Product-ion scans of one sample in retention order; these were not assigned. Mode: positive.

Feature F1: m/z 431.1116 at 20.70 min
>50%: 116.968 195.036 237.083. <5%: 134.978 152.989 196.039 238.086.

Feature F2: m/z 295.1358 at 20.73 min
>50%: 116.968 195.036 237.083. 5-20%: 59.061. <5%: 90.977 92.024 134.979 196.039 237.107 277.216.

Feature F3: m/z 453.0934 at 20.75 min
>50%: 217.018 259.065. 5-20%: 89.060 155.070 317.195. <5%: 60.081 61.085 73.029 133.086 145.122 163.133 173.080 407.338.

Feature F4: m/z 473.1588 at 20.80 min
>50%: 116.968 195.036 237.083. 5-20%: 134.978. <5%: 152.989 196.039 238.086 413.265.

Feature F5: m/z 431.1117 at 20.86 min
>50%: 116.968 195.036 237.082. 5-20%: 134.979. <5%: 152.989 196.039 238.086.

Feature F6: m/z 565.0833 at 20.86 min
>50%: 116.968 195.036 371.054. 5-20%: 268.950 310.996 329.007. <5%: 118.984 134.978 159.015 184.856 192.897 196.039 353.043 372.057.

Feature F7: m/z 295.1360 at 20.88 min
>50%: 116.968 195.036 237.083. 5-20%: 59.061 90.977. <5%: 134.979 152.989 238.087 277.216.

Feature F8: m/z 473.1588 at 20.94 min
>50%: 116.968 195.036 237.083. 5-20%: 134.978. <5%: 152.989 196.039 238.086.

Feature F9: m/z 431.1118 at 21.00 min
>50%: 116.968 195.036 237.083. <5%: 134.979 152.989 238.086.

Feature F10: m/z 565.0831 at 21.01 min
>50%: 116.968 195.036 371.054. 5-20%: 268.949 310.996 329.007. <5%: 118.984 134.978 159.015 184.856 196.039 353.044 372.057.

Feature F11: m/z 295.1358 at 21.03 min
>50%: 116.968 195.036 237.083. 5-20%: 59.061 92.021 134.979. <5%: 90.977 196.040.

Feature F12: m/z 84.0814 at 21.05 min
>50%: 55.055. 20-50%: 84.081. 5-20%: 53.003. <5%: 66.906.

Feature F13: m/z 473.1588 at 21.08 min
>50%: 116.968 195.036 237.083. 5-20%: 134.978. <5%: 152.989 196.039 238.086.

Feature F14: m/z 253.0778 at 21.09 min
>50%: 108.927 168.984. 20-50%: 59.061 116.968 132.963. 5-20%: 126.937 195.036 211.030. <5%: 90.916 150.956 150.973 193.002.

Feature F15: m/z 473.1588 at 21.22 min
>50%: 116.968 195.036 237.083. 5-20%: 134.978. <5%: 152.989 196.040 238.086 413.266.

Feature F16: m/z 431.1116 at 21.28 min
>50%: 116.968 195.036 237.083. 5-20%: 134.979. <5%: 152.989 196.039 238.086.

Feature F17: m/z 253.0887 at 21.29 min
>50%: 59.061 108.927 168.984. 20-50%: 116.968 132.963 195.036. 5-20%: 126.937 150.973 211.031. <5%: 90.916 150.956 193.002.

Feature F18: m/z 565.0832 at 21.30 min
>50%: 116.968 195.036 371.054. 5-20%: 268.950 329.007. <5%: 89.060 118.984 159.014 184.856 192.898 196.039 310.996 353.041 372.058.

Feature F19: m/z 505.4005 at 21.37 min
>50%: 59.061. 5-20%: 60.082 92.022. <5%: 55.966 58.066 349.910 381.241 393.376.

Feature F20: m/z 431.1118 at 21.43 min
>50%: 116.968 195.036 237.083. 5-20%: 90.977 134.979. <5%: 152.989 158.964 196.039 226.951.

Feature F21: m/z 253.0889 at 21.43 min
>50%: 59.061 108.927 168.984. 20-50%: 116.968 195.036. 5-20%: 126.937 132.963 211.031. <5%: 90.916 150.955 150.974 193.003.

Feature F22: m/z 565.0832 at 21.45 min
>50%: 116.968 195.036 371.054. 5-20%: 89.060 268.949 310.996 329.006. <5%: 118.983 133.086 134.978 159.015 184.856 196.039 372.058.

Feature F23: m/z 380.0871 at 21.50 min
>50%: 116.968 186.058 195.036. 5-20%: 92.020 106.065. <5%: 73.992 89.060 134.979 193.934.

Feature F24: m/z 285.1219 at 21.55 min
>50%: 116.968. 20-50%: 62.982 92.024 150.955 193.003. 5-20%: 57.071 92.018 108.909 126.102 150.014 162.207 207.099 267.192 285.122.

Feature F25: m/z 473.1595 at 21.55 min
>50%: 116.968 195.036 237.083. 20-50%: 413.263. 5-20%: 59.061 134.979 192.095 334.200 417.253 458.975. <5%: 213.854.

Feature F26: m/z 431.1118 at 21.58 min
>50%: 116.968 195.036 237.083. 5-20%: 90.977 134.978. <5%: 152.989 158.965 196.039 226.951 238.087.

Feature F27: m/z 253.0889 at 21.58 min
>50%: 59.061. 20-50%: 108.927 116.968 168.984 195.036. 5-20%: 126.937 132.963. <5%: 134.979 150.956 150.974 211.031.

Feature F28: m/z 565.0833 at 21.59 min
>50%: 116.968 195.036 371.054. 5-20%: 89.060 268.950 310.996 329.007. <5%: 118.983 133.086 134.979 159.014 184.856 196.040 372.057.

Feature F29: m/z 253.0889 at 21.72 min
>50%: 59.061. 20-50%: 108.927 116.968 168.984 195.036. 5-20%: 126.937 132.963. <5%: 211.031.

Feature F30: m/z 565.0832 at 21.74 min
>50%: 116.968 195.036 371.054. 5-20%: 89.060 268.950 310.996 329.007. <5%: 118.984 133.086 134.979 184.856 192.898 353.043 372.060.

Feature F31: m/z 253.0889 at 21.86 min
>50%: 59.061. 20-50%: 108.927 116.968 168.984 195.036. 5-20%: 132.963. <5%: 126.937 193.003.

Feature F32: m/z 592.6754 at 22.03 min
>50%: 592.673. 20-50%: 92.021. 5-20%: 412.955. <5%: 77.092.

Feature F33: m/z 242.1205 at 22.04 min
>50%: 242.120. 20-50%: 98.976 106.065. 5-20%: 92.023 116.986. <5%: 117.022 135.033 158.013 214.088.

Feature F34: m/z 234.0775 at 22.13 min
>50%: 116.968 193.021 195.036. 20-50%: 156.999. 5-20%: 90.977 92.024 108.927 128.968 130.983 132.963. <5%: 81.070 114.953 175.010 234.078.

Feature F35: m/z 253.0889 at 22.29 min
>50%: 59.061. 20-50%: 108.927 116.968 195.036. 5-20%: 132.963 168.984. <5%: 92.019 92.024 126.937 150.956 193.002.

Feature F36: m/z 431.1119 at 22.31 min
>50%: 116.968 195.036 237.083. 5-20%: 92.022 133.032 222.825 244.750 247.867 383.996. <5%: 80.996.

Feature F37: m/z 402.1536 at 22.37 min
>50%: 374.147. 5-20%: 70.053 83.061 173.021 212.068 241.095 375.150 402.153. <5%: 69.045 92.024 105.070 108.081 267.074 359.135.

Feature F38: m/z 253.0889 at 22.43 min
>50%: 59.061. 20-50%: 108.927 116.968 168.984 195.036. 5-20%: 126.937 132.963. <5%: 193.002.

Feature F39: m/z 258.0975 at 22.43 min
>50%: 217.018 258.097. 20-50%: 106.065. <5%: 94.023.

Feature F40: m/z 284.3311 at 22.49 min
>50%: 284.331. 20-50%: 116.968. 5-20%: 57.071 81.070 150.955 193.003. <5%: 71.972.

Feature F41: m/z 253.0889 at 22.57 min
>50%: 59.061. 20-50%: 108.927 116.968 168.984 195.036. 5-20%: 132.963. <5%: 126.937.

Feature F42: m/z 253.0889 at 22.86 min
>50%: 59.061. 20-50%: 108.927 116.968 195.036. 5-20%: 132.963 168.984. <5%: 126.937 150.956.

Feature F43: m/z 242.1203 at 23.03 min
>50%: 242.120. 20-50%: 98.976 106.065 116.986. <5%: 57.071 85.978 93.918 134.996 140.002 168.047 189.073 196.078 214.090 239.219.

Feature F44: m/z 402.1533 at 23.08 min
>50%: 374.147. 20-50%: 241.095 402.153. 5-20%: 70.053 83.061 173.021 200.067 216.063 331.128 375.151. <5%: 69.045 212.068 229.095 267.076.

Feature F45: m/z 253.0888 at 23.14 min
>50%: 59.061. 20-50%: 108.927 116.968 195.036. 5-20%: 126.937 132.963 168.984. <5%: 92.020 150.955.

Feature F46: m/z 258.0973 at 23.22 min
>50%: 217.018 258.097. 20-50%: 106.065. <5%: 252.124.

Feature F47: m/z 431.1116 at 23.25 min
>50%: 116.968 195.036 237.083. 5-20%: 85.065 100.047 134.979 199.952 230.030.

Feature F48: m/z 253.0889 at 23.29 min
>50%: 59.061 116.968. 20-50%: 108.927 168.984 195.036. 5-20%: 132.963. <5%: 126.937.

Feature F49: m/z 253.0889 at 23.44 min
>50%: 59.061 116.968. 20-50%: 108.927 168.984 195.036. 5-20%: 126.937 132.963. <5%: 95.086 193.002.

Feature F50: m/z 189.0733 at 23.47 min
>50%: 149.023. 20-50%: 189.073. 5-20%: 90.018 106.066 119.027 167.024. <5%: 83.086 88.022 92.020 121.028 124.075 128.109 146.039.

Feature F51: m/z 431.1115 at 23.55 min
>50%: 116.968 195.036 237.083. 20-50%: 92.022. 5-20%: 85.065 90.977 151.182. <5%: 110.909 212.913 250.108.

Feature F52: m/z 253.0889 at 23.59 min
>50%: 59.061. 20-50%: 108.927 116.968 168.984 195.036. 5-20%: 132.963. <5%: 126.937 193.003 211.032.

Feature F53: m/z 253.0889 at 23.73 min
>50%: 59.061. 20-50%: 108.927 116.968 195.036. 5-20%: 126.937 132.963 168.984. <5%: 150.955 211.031.

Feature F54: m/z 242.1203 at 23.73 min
>50%: 242.120. 20-50%: 98.976 106.065. 5-20%: 116.986. <5%: 73.049 127.132 134.997 135.032 140.002 196.080.

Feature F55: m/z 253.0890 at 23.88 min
>50%: 59.061. 20-50%: 108.927 116.968 168.984 195.036. 5-20%: 126.937 132.963. <5%: 193.003.

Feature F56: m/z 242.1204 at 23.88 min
>50%: 242.120. 20-50%: 98.976 106.065. 5-20%: 116.986. <5%: 135.033.

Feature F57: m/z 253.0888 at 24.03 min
>50%: 59.061. 20-50%: 108.927 116.968 195.036. 5-20%: 126.937 132.963 168.984. <5%: 150.955.

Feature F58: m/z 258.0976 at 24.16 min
>50%: 217.018 258.097. 5-20%: 106.066. <5%: 72.950 106.012 163.884 172.811 218.022.

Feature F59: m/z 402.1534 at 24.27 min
>50%: 374.147. 20-50%: 241.094. 5-20%: 69.046 70.053 83.061 92.022 173.021 212.068 216.064 402.152. <5%: 89.060 257.089 262.082 331.130.

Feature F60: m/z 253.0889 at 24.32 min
>50%: 59.061. 20-50%: 108.927 116.968 168.984 195.036. 5-20%: 92.023 132.963. <5%: 126.937 150.955.

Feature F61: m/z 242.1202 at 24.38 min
>50%: 242.120. 20-50%: 106.065. 5-20%: 98.976 116.986. <5%: 69.078 72.886 75.048 134.996 135.044 140.002 158.013 214.089.

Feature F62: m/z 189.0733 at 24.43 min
>50%: 149.023. 20-50%: 189.073. 5-20%: 88.022 90.018 167.024. <5%: 58.030 76.031 92.864 93.058 106.065 121.028 123.964 125.843 177.019.

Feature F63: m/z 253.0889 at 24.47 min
>50%: 59.061. 20-50%: 108.927 116.968 195.036. 5-20%: 126.937 132.963 168.984. <5%: 134.979 150.974.

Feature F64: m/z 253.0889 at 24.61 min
>50%: 59.061. 20-50%: 108.927 116.968 168.984 195.036. 5-20%: 132.963. <5%: 150.956.

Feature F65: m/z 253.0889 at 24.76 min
>50%: 59.061. 20-50%: 108.927 116.968 195.036. 5-20%: 132.963 168.984. <5%: 193.003.

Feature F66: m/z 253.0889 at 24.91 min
>50%: 59.061 116.968. 20-50%: 108.927 195.036. 5-20%: 132.963 168.984. <5%: 126.937.

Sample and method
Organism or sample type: Homo sapiens
MS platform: Q-Exactive MS
Study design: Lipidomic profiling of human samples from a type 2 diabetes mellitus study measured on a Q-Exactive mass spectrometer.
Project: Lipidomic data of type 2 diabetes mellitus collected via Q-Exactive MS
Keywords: metabolomics
